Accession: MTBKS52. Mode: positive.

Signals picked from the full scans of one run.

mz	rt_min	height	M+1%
110.523	9.94	1.0e1	-
171.142	9.94	5.1e0	-
128.956	9.95	4.1e1	-
241.887	9.95	2.6e1	-
111.976	9.95	1.0e1	-
169.991	9.97	1.6e1	-
186.962	9.98	9.5e1	-
158.004	9.98	3.0e1	-
156.958	9.98	1.2e1	-
130.966	9.99	6.7e1	-
114.967	9.99	1.1e1	-
140.952	9.99	9.1e0	-
100.009	9.99	8.1e0	-
141.961	9.99	7.1e1	-
137.984	9.99	8.1e0	-
113.964	10.00	4.2e1	-
171.992	10.00	2.3e1	-
100.507	10.01	2.9e1	-
113.018	10.01	1.5e1	-
110.517	10.01	1.0e1	-
112.956	10.02	1.1e1	-
126.962	10.02	7.1e0	-
101.068	10.03	1.4e1	-
130.008	10.04	1.7e1	-
152.997	10.04	5.3e0	-
114.977	10.05	5.5e0	-
102.032	10.07	1.7e1	-
140.993	10.08	1.4e1	-
147.957	10.08	1.0e1	-
171.159	10.08	3.0e0	-
128.953	10.10	4.1e1	-
146.988	10.10	5.7e0	-
111.977	10.11	1.5e1	-
142.968	10.11	8.9e0	-
111.520	10.12	3.6e1	-
154.995	10.13	3.6e1	-
101.068	10.13	2.2e1	-
112.955	10.14	9.1e0	-
389.811	10.17	5.1e0	-
128.956	10.19	3.2e1	-
158.004	10.19	2.6e1	-
187.968	10.19	9.5e0	-
102.504	10.19	4.1e0	-
101.007	10.20	6.1e0	-
130.968	10.21	7.0e1	-
184.989	10.21	6.1e1	-
143.955	10.21	2.0e1	-
437.211	10.21	1.1e1	-
144.979	10.21	8.1e0	-
117.935	10.21	4.1e0	-
143.961	10.22	3.5e1	-
147.944	10.23	5.6e0	-
460.208	10.23	4.1e0	-
144.993	10.25	6.1e0	-
381.256	10.26	2.8e1	-
171.147	10.26	4.1e0	-
113.967	10.27	4.6e1	-
100.509	10.27	3.4e1	-
112.521	10.27	1.9e1	-
172.004	10.27	1.9e1	-
146.981	10.27	8.1e0	-
186.962	10.29	9.4e1	-
130.001	10.29	1.2e1	-
183.978	10.29	5.1e0	-
145.948	10.30	1.2e1	-
113.011	10.31	2.0e1	-
282.908	10.31	1.5e1	-
110.017	10.32	5.5e1	-
242.887	10.32	1.1e1	-
142.999	10.35	1.3e1	-
159.965	10.37	2.0e1	-
477.307	10.37	3.0e0	-
223.989	10.38	1.5e1	-
140.989	10.38	1.5e1	-
113.969	10.39	4.2e1	-
117.965	10.39	8.1e0	-
730.257	10.39	7.8e0	-
128.954	10.42	3.4e1	-
112.515	10.42	2.2e1	-
128.951	10.43	3.0e1	-
115.963	10.43	1.2e1	-
111.979	10.44	9.4e0	-
143.964	10.45	2.6e1	-
178.985	10.45	3.0e0	-
154.992	10.47	2.5e1	-
101.510	10.48	8.1e0	-
100.002	10.49	6.1e0	-
141.966	10.51	7.5e1	-
111.523	10.53	4.1e1	-
184.001	10.53	5.1e0	-
137.977	10.54	7.1e0	-
111.520	10.54	2.8e1	-
101.043	10.54	5.7e0	-
113.024	10.58	1.8e1	-
112.958	10.58	1.1e1	-
126.971	10.58	8.7e0	-
141.962	10.59	7.5e1	-
130.972	10.59	6.0e1	-
159.965	10.59	1.3e1	-
102.017	10.59	8.1e0	-
100.509	10.60	3.3e1	-
130.007	10.60	1.6e1	-
156.975	10.60	1.3e1	-
109.017	10.60	5.9e0	-
101.072	10.61	2.1e1	-
119.051	10.61	4.1e0	-
113.967	10.62	4.0e1	-
112.969	10.62	1.0e1	-
182.975	10.63	3.7e1	-
159.973	10.63	2.3e1	-
101.043	10.64	7.4e0	-
172.976	10.65	2.3e1	-
113.018	10.65	1.7e1	-
275.879	10.65	8.1e0	-
190.970	10.69	6.1e0	-
109.017	10.69	4.1e0	-
114.966	10.70	6.1e0	-
256.909	10.70	7.1e0	-
119.049	10.71	4.7e0	-
153.991	10.75	1.3e1	-
113.014	10.76	2.1e1	-
141.965	10.76	7.3e1	-
102.044	10.78	5.1e0	-
139.982	10.81	1.8e1	-
110.521	10.81	1.6e1	-
143.961	10.84	3.3e1	-
169.975	10.85	1.4e1	-
130.966	10.86	4.6e1	-
101.014	10.86	5.1e0	-
111.521	10.87	4.5e1	-
157.992	10.87	1.2e1	-
236.933	10.87	9.1e0	-
182.980	10.89	3.9e1	-
110.019	10.91	6.1e1	-
100.014	10.91	9.1e0	-
112.519	10.92	2.8e1	-
109.513	10.95	4.5e0	-
100.508	10.96	4.2e1	-
241.886	10.96	3.7e1	-
156.968	10.96	1.7e1	-
165.979	10.96	1.4e1	-
199.988	10.96	1.4e1	-
143.007	10.96	7.1e0	-
112.961	10.96	6.5e0	-
130.969	10.98	5.4e1	-
154.982	10.98	2.5e1	-
115.969	10.98	1.3e1	-
306.900	10.98	9.1e0	-
100.007	10.98	9.1e0	-
113.965	10.99	3.4e1	-
154.992	10.99	2.9e1	-
114.971	10.99	6.1e0	-
111.959	10.99	5.1e0	-
128.958	11.00	2.9e1	-
142.986	11.00	1.2e1	-
156.962	11.00	1.2e1	-
114.020	11.00	7.1e0	-
113.017	11.05	2.3e1	-
102.038	11.08	1.4e1	-
236.923	11.08	8.1e0	-
256.904	11.08	4.8e0	-
158.006	11.09	1.9e1	-
101.073	11.09	1.9e1	-
102.034	11.09	1.3e1	-
141.962	11.09	6.9e1	-
157.041	11.09	7.1e0	-
185.112	11.09	4.7e0	-
159.963	11.11	1.8e1	-
182.981	11.12	4.1e1	-
111.516	11.14	3.5e1	-
284.919	11.14	1.1e1	-
117.935	11.14	7.1e0	-
165.986	11.15	2.0e1	-
113.966	11.16	4.3e1	-
145.953	11.16	1.7e1	-
161.971	11.16	4.1e0	-
111.679	11.17	3.0e0	-
141.955	11.18	5.9e1	-
117.954	11.18	6.2e0	-
110.022	11.19	5.6e1	-
478.287	11.19	1.2e1	-
172.999	11.20	1.3e1	-
139.990	11.20	3.4e1	-
391.276	11.20	4.1e0	-
101.077	11.22	1.7e1	-
238.938	11.22	7.1e0	-
111.523	11.23	5.0e1	-
100.013	11.24	1.5e1	-
183.962	11.24	6.1e0	-
186.969	11.25	9.4e1	-
100.506	11.25	3.0e1	-
101.503	11.25	7.1e0	-
101.002	11.25	5.1e0	-
130.968	11.25	5.2e1	-
127.975	11.25	3.0e0	-
101.069	11.26	1.7e1	-
145.941	11.26	1.3e1	-
172.959	11.26	1.1e1	-
239.920	11.27	5.8e0	-
119.058	11.29	5.1e0	-
